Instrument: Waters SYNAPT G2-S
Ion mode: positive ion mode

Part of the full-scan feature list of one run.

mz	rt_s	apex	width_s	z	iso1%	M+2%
204.098	472	4.3e2	10	-	-	-
317.096	472	4.1e2	12	-	-	-
598.282	472	4.1e2	11	-	-	-
258.144	472	4.0e2	10	-	-	-
253.120	472	3.8e2	18	-	-	-
332.169	473	1.8e3	10	-	-	-
155.081	473	9.3e2	23	-	-	-
204.123	473	9.0e2	5	-	-	-
297.105	473	7.5e2	5	-	-	-
255.064	473	7.4e2	8	-	-	-
333.170	473	6.9e2	8	-	-	-
320.144	473	5.8e2	7	-	-	-
366.061	473	4.1e2	16	-	-	-
127.086	473	3.8e2	9	-	-	-
260.149	474	1.4e3	6	-	-	-
304.138	474	1.2e3	6	-	-	-
361.088	474	6.4e2	18	-	-	-
292.164	474	5.4e2	8	-	-	-
171.076	474	5.1e2	22	-	-	-
440.212	475	8.2e2	22	-	-	-
511.250	475	8.0e2	23	-	-	-
366.064	475	6.1e2	14	-	-	-
216.086	475	4.9e2	7	-	-	-
320.133	475	3.9e2	35	-	-	-
271.128	476	1.6e3	7	-	-	-
184.097	476	1.1e3	6	-	-	-
142.049	476	8.3e2	8	-	-	-
242.015	476	5.7e2	5	-	-	-
254.042	476	5.4e2	4	-	-	-
453.232	476	5.0e2	5	-	-	-
129.055	476	4.6e2	6	-	-	-
152.071	476	4.2e2	23	-	-	-
184.061	476	4.1e2	23	-	-	-
517.093	476	4.0e2	6	-	-	-
383.188	476	3.8e2	16	-	-	-
268.079	477	1.6e3	5	-	-	-
467.248	477	7.6e2	7	-	-	-
152.107	477	5.1e2	15	-	-	-
269.136	477	4.4e2	19	-	-	-
836.238	477	4.2e2	59	1	48	-
408.182	477	4.0e2	10	-	-	-
541.259	477	3.8e2	15	-	-	-
287.142	478	1.7e3	23	-	-	-
230.102	478	1.6e3	15	-	-	-
288.144	478	1.6e3	10	-	-	-
213.075	478	9.9e2	8	-	-	-
227.102	478	7.7e2	30	-	-	-
333.166	478	6.7e2	6	-	-	-
393.099	478	6.0e2	5	-	-	-
542.256	478	5.7e2	8	-	-	-
167.070	478	4.7e2	10	-	-	-
149.059	478	4.5e2	5	-	-	-
404.058	479	1.7e3	5	1	19	-
360.127	479	1.3e3	8	1	24	-
344.133	479	1.2e3	9	-	-	-
241.048	479	1.0e3	7	-	-	-
144.065	479	9.1e2	6	-	-	-
168.102	479	8.9e2	7	-	-	-
381.056	479	7.7e2	7	-	-	-
388.393	479	5.5e2	25	-	-	-
200.091	479	4.0e2	16	-	-	-
420.031	480	1.1e3	5	-	-	-
178.050	480	1.1e3	4	-	-	-
310.165	480	1.1e3	3	-	-	-
226.068	480	1.0e3	7	-	-	-
160.039	480	8.7e2	4	-	-	-
188.033	480	6.4e2	3	-	-	-
348.089	480	5.7e2	11	-	-	-
195.043	480	5.6e2	6	-	-	-
315.155	480	5.0e2	9	-	-	-
311.163	480	5.0e2	9	-	-	-
326.171	480	4.2e2	11	-	-	-
290.086	481	1.4e3	7	1	19	-
319.160	481	1.2e3	9	-	-	-
151.075	481	1.2e3	5	-	-	-
425.238	481	1.1e3	4	-	-	-
305.077	481	1.0e3	4	-	-	-
351.174	481	8.6e2	14	-	-	-
256.092	481	7.5e2	8	-	-	-
687.199	481	7.3e2	59	-	-	-
455.248	481	7.2e2	4	-	-	-
212.102	481	6.5e2	6	-	-	-
364.063	481	4.3e2	6	-	-	-
126.022	481	4.1e2	25	-	-	-
266.032	482	1.6e3	7	-	-	-
302.053	482	1.5e3	7	-	-	-
116.070	482	9.2e2	46	-	-	-
431.249	482	8.5e2	5	-	-	-
274.139	482	3.9e2	10	-	-	-
176.092	483	1.5e3	6	-	-	-
265.085	483	6.9e2	7	-	-	-
211.072	483	5.9e2	26	-	-	-
447.090	483	4.8e2	10	-	-	-
303.165	483	4.2e2	8	-	-	-
381.115	483	4.2e2	10	-	-	-
343.160	484	1.7e3	23	1	23	-
157.061	484	1.3e3	9	-	-	-
300.154	484	1.0e3	9	-	-	-
568.270	484	9.9e2	20	1	40	-
231.068	484	9.8e2	6	-	-	-
271.059	484	9.1e2	9	-	-	-
270.100	484	7.6e2	21	-	-	-
258.097	484	6.1e2	8	-	-	-
129.065	484	5.1e2	6	-	-	-
324.154	484	4.6e2	8	-	-	-
212.093	484	4.5e2	10	-	-	-
325.140	484	4.2e2	20	-	-	-
448.192	484	4.1e2	6	-	-	-
387.222	484	4.1e2	7	-	-	-
179.070	486	9.4e2	8	-	-	-
270.097	486	8.3e2	11	-	-	-
199.060	486	8.0e2	8	-	-	-
312.106	486	7.8e2	5	-	-	-
255.064	486	6.5e2	7	-	-	-
328.077	486	5.4e2	15	-	-	-
308.120	486	4.2e2	17	-	-	-
177.122	486	3.9e2	8	-	-	-
196.060	487	9.8e2	26	-	-	-
213.087	487	8.6e2	29	-	-	-
253.079	487	4.6e2	14	-	-	-
197.080	487	4.0e2	10	-	-	-
102.055	487	3.8e2	30	-	-	-
255.084	488	1.4e3	9	-	-	-
129.054	489	4.7e2	4	-	-	-
301.150	489	4.6e2	23	-	-	-
334.185	490	1.7e3	7	-	-	-
323.126	490	9.0e2	6	-	-	-
467.248	490	8.9e2	6	-	-	-
408.177	490	7.3e2	9	1	29	-
258.108	490	5.2e2	8	-	-	-
360.127	491	1.6e3	5	-	-	-
247.129	491	7.3e2	5	-	-	-
302.134	491	5.9e2	29	-	-	-
487.503	491	4.1e2	24	-	-	-
384.149	492	1.8e3	4	1	30	-
241.048	492	1.3e3	6	-	-	-
342.117	492	8.5e2	9	-	-	-
311.122	492	8.1e2	7	-	-	-
195.043	492	6.3e2	4	-	-	-
347.156	492	6.0e2	4	-	-	-
376.196	492	5.8e2	7	-	-	-
259.093	492	5.1e2	21	-	-	-
542.254	492	4.9e2	5	-	-	-
237.134	492	4.5e2	6	-	-	-
148.060	492	3.9e2	15	-	-	-
223.118	493	1.5e3	7	-	-	-
317.171	493	1.2e3	6	1	20	-
352.186	493	5.6e2	6	-	-	-
347.072	493	5.1e2	6	-	-	-
503.080	493	4.6e2	7	-	-	-
211.144	493	3.9e2	9	-	-	-
302.053	494	1.7e3	5	-	-	-
319.160	494	1.3e3	7	-	-	-
192.102	494	8.7e2	10	-	-	-
274.059	494	8.7e2	9	-	-	-
482.149	494	7.2e2	7	-	-	-
271.062	494	6.7e2	6	-	-	-
310.175	494	6.4e2	18	-	-	-
323.162	494	5.0e2	9	-	-	-
385.145	494	4.7e2	19	-	-	-
324.033	494	3.9e2	5	-	-	-
231.097	495	1.7e3	28	-	-	-
333.165	495	1.1e3	18	1	27	-
299.110	495	1.0e3	38	-	-	-
315.083	495	8.8e2	19	-	-	-
252.072	495	8.8e2	7	-	-	-
160.060	495	8.6e2	7	-	-	-
447.091	495	7.0e2	4	-	-	-
246.144	495	5.9e2	8	-	-	-
240.086	495	5.7e2	10	-	-	-
411.221	495	5.0e2	4	-	-	-
352.178	495	4.6e2	21	-	-	-
363.173	495	4.2e2	11	-	-	-
342.200	495	4.1e2	6	-	-	-
316.101	495	4.1e2	7	-	-	-
180.101	495	4.0e2	27	-	-	-
686.200	496	1.4e3	130	-	-	-
332.170	496	5.2e2	7	-	-	-
258.097	496	5.2e2	4	-	-	-
195.113	497	4.9e2	9	-	-	-
281.112	497	4.9e2	11	-	-	-
111.055	497	4.8e2	6	-	-	-
303.070	497	4.2e2	17	-	-	-
387.223	497	4.0e2	9	-	-	-
351.175	498	1.5e3	25	-	-	-
199.060	498	1.4e3	5	-	-	-
178.950	498	1.1e3	9	-	-	-
217.070	498	1.1e3	4	-	-	-
210.087	498	1.0e3	6	-	-	-
179.070	498	1.0e3	5	-	-	-
110.071	498	8.0e2	14	-	-	-
129.066	498	6.9e2	6	-	-	-
304.158	498	5.3e2	4	-	-	-
388.217	498	5.3e2	4	-	-	-
115.039	498	4.6e2	3	-	-	-
377.166	498	4.5e2	4	-	-	-
203.054	498	4.2e2	5	-	-	-
455.115	499	8.0e2	15	-	-	-
156.077	499	7.7e2	9	-	-	-
244.165	499	5.4e2	8	-	-	-
304.148	499	4.8e2	6	-	-	-
328.186	499	4.6e2	10	-	-	-
324.128	499	4.1e2	17	-	-	-
323.126	500	1.0e3	5	-	-	-
309.143	500	6.0e2	8	-	-	-
439.141	500	5.4e2	12	-	-	-
426.222	500	4.4e2	5	-	-	-
165.054	502	1.3e3	7	-	-	-
183.065	502	1.2e3	7	-	-	-
487.157	502	4.8e2	19	-	-	-
268.139	502	4.4e2	15	-	-	-
473.174	503	1.1e3	7	-	-	-
384.150	503	1.0e3	6	-	-	-
376.123	503	9.6e2	7	-	-	-
237.134	503	9.6e2	5	-	-	-
122.071	503	8.4e2	5	-	-	-
137.059	503	7.8e2	8	-	-	-
198.037	503	7.8e2	6	-	-	-
397.052	503	5.8e2	7	-	-	-
162.113	503	4.6e2	24	-	-	-
166.086	503	4.5e2	23	-	-	-
527.156	504	1.5e3	7	1	20	-
348.069	504	1.1e3	9	-	-	-
376.196	504	1.1e3	3	-	-	-
329.046	504	7.6e2	8	-	-	-
325.113	504	7.6e2	12	-	-	-
267.108	504	6.8e2	3	-	-	-
502.190	504	3.8e2	4	-	-	-
623.125	505	1.4e3	10	-	-	-
543.130	505	1.3e3	7	1	21	-
410.166	505	1.1e3	20	-	-	-
141.018	505	6.4e2	9	-	-	-
134.045	505	6.4e2	9	-	-	-
343.062	505	6.2e2	6	-	-	-
457.110	505	4.9e2	9	-	-	-
177.039	506	1.9e3	9	-	-	-
240.268	506	1.4e3	127	-	-	-
391.026	506	1.4e3	6	-	-	-
375.052	506	1.3e3	7	-	-	-
623.120	506	1.1e3	7	-	-	-
240.086	506	1.1e3	5	-	-	-
140.034	506	1.1e3	4	-	-	-
127.038	506	8.4e2	8	-	-	-
323.160	506	7.7e2	5	-	-	-
315.086	506	6.3e2	8	-	-	-
122.024	506	5.5e2	6	-	-	-
273.156	506	5.2e2	13	-	-	-
218.101	506	5.0e2	4	-	-	-
487.103	506	4.9e2	5	-	-	-
131.045	506	4.8e2	6	-	-	-
256.093	506	4.3e2	5	-	-	-
258.144	506	3.9e2	11	-	-	-
834.238	507	1.6e3	79	-	-	-
355.072	507	9.7e2	6	-	-	-
482.148	507	8.2e2	5	-	-	-
195.113	507	7.4e2	6	-	-	-
430.169	507	7.1e2	6	-	-	-
270.063	507	5.8e2	6	-	-	-
503.076	507	5.3e2	7	-	-	-
367.179	507	5.0e2	10	-	-	-
584.264	507	4.3e2	9	-	-	-
114.055	508	1.8e3	6	-	-	-
160.060	508	1.3e3	6	-	-	-
159.076	508	7.7e2	9	-	-	-
401.119	508	7.5e2	22	-	-	-
114.066	508	6.5e2	20	-	-	-
296.159	508	6.2e2	8	-	-	-
281.111	508	5.7e2	4	-	-	-
450.124	508	3.8e2	5	-	-	-
205.081	509	9.5e2	8	-	-	-
475.105	509	6.9e2	6	-	-	-
304.149	509	5.2e2	12	-	-	-
292.137	509	4.7e2	8	-	-	-
304.153	510	1.1e3	9	-	-	-
491.079	510	7.9e2	17	-	-	-
315.128	510	6.5e2	6	-	-	-
454.234	510	6.3e2	4	-	-	-
232.139	510	5.3e2	9	-	-	-
351.183	510	4.0e2	8	-	-	-
156.065	511	1.1e3	45	-	-	-
330.117	511	7.6e2	10	-	-	-
515.536	511	7.0e2	62	-	-	-
215.138	511	6.0e2	5	-	-	-
311.126	511	6.0e2	7	-	-	-
252.109	511	4.3e2	11	-	-	-
183.065	512	1.8e3	4	-	-	-
165.054	512	1.5e3	5	-	-	-
212.055	512	1.2e3	6	-	-	-
376.123	512	1.1e3	4	-	-	-
397.052	512	1.1e3	5	-	-	-
655.275	512	1.0e3	4	-	-	-
137.060	512	7.8e2	5	-	-	-
242.064	512	5.9e2	6	-	-	-
262.130	512	5.6e2	10	-	-	-
320.169	512	5.4e2	5	-	-	-
311.122	512	4.7e2	7	-	-	-
154.050	512	4.5e2	7	-	-	-
277.103	512	4.0e2	7	-	-	-
144.065	513	9.0e2	7	-	-	-
381.078	513	8.4e2	7	-	-	-
313.114	513	7.8e2	6	-	-	-
292.103	513	7.0e2	8	-	-	-
138.055	513	6.9e2	46	-	-	-
474.172	513	6.1e2	7	-	-	-
184.061	513	5.9e2	7	-	-	-
489.170	513	5.1e2	7	-	-	-
162.076	513	4.6e2	12	-	-	-
429.184	513	3.8e2	10	-	-	-
342.164	513	3.8e2	17	-	-	-
370.134	514	9.7e2	4	-	-	-
310.140	514	7.7e2	12	-	-	-
243.097	514	7.2e2	28	-	-	-
189.087	514	7.0e2	8	-	-	-
245.149	514	6.4e2	17	-	-	-
204.086	514	6.1e2	25	-	-	-
246.097	514	5.4e2	8	-	-	-
205.052	514	5.3e2	4	-	-	-
379.111	514	5.2e2	4	-	-	-
762.213	514	4.2e2	19	-	-	-
144.101	514	4.1e2	19	-	-	-
623.122	515	1.5e3	4	-	-	-
126.055	515	1.4e3	59	-	-	-
329.046	515	1.1e3	7	-	-	-
483.244	515	9.4e2	6	1	22	-
349.170	515	8.8e2	6	-	-	-
232.117	515	7.1e2	6	-	-	-
263.159	515	6.6e2	13	-	-	-
298.098	515	5.8e2	15	-	-	-
381.146	515	5.0e2	12	-	-	-
447.138	515	4.7e2	7	-	-	-
211.071	515	4.6e2	10	-	-	-
299.134	515	4.0e2	12	-	-	-
288.118	515	3.9e2	9	-	-	-
472.190	516	1.4e3	6	1	21	-
136.062	516	7.9e2	24	-	-	-
184.108	516	6.3e2	9	-	-	-
112.076	516	5.6e2	9	-	-	-
396.212	516	4.8e2	10	-	-	-
375.052	518	1.9e3	5	-	-	-
329.145	518	1.3e3	7	-	-	-
141.018	518	7.2e2	6	-	-	-
187.144	518	6.1e2	14	-	-	-
368.180	518	6.0e2	21	-	-	-
302.134	518	5.8e2	20	-	-	-
291.129	518	5.1e2	9	-	-	-
353.071	518	4.2e2	15	-	-	-
552.179	518	4.0e2	5	-	-	-
536.163	518	3.9e2	28	-	-	-
457.110	518	3.8e2	8	-	-	-
159.076	519	1.2e3	6	-	-	-
315.129	519	9.9e2	6	-	-	-
611.184	519	5.2e2	30	-	-	-
279.133	519	4.7e2	18	-	-	-
205.082	520	1.1e3	7	-	-	-
352.161	520	1.0e3	20	-	-	-
351.178	520	9.4e2	11	-	-	-
356.133	520	8.9e2	8	-	-	-
384.090	520	7.0e2	8	-	-	-
761.211	520	5.6e2	6	-	-	-
212.055	521	1.4e3	5	-	-	-
336.165	521	9.9e2	5	-	-	-
382.197	521	5.5e2	8	-	-	-
244.093	521	4.4e2	10	-	-	-
242.103	521	4.3e2	10	-	-	-
659.231	521	4.2e2	11	-	-	-
253.153	521	3.8e2	8	-	-	-
130.086	522	7.6e2	29	-	-	-
215.139	522	7.0e2	5	-	-	-
573.195	522	3.9e2	4	-	-	-
226.070	523	1.7e3	5	1	15	-
178.951	523	1.2e3	8	-	-	-
279.155	523	8.7e2	17	-	-	-
543.236	523	3.8e2	6	-	-	-
342.118	524	1.7e3	14	-	-	-
483.244	524	7.4e2	4	-	-	-
319.149	525	1.9e3	4	-	-	-
292.101	525	7.7e2	7	-	-	-
280.101	525	6.0e2	5	-	-	-
290.096	525	4.6e2	8	-	-	-
527.196	525	4.5e2	16	1	50	-
262.092	525	4.3e2	5	-	-	-
225.124	525	4.0e2	21	-	-	-
365.104	526	7.6e2	9	-	-	-
275.135	526	6.7e2	5	-	-	-
496.128	526	5.8e2	4	-	-	-
504.192	526	5.5e2	10	-	-	-
273.144	526	5.2e2	13	-	-	-
761.219	527	1.0e3	17	-	-	-
228.097	527	7.6e2	14	-	-	-
379.182	527	7.2e2	10	-	-	-
237.159	527	5.7e2	13	-	-	-
310.169	527	5.4e2	20	-	-	-
208.059	527	5.1e2	6	-	-	-
279.061	527	4.4e2	4	-	-	-
354.138	527	4.3e2	19	-	-	-
258.107	527	4.0e2	11	-	-	-
365.153	527	3.8e2	5	-	-	-
685.201	528	1.9e3	65	-	-	-
384.091	528	7.2e2	6	-	-	-
322.149	528	5.9e2	14	-	-	-
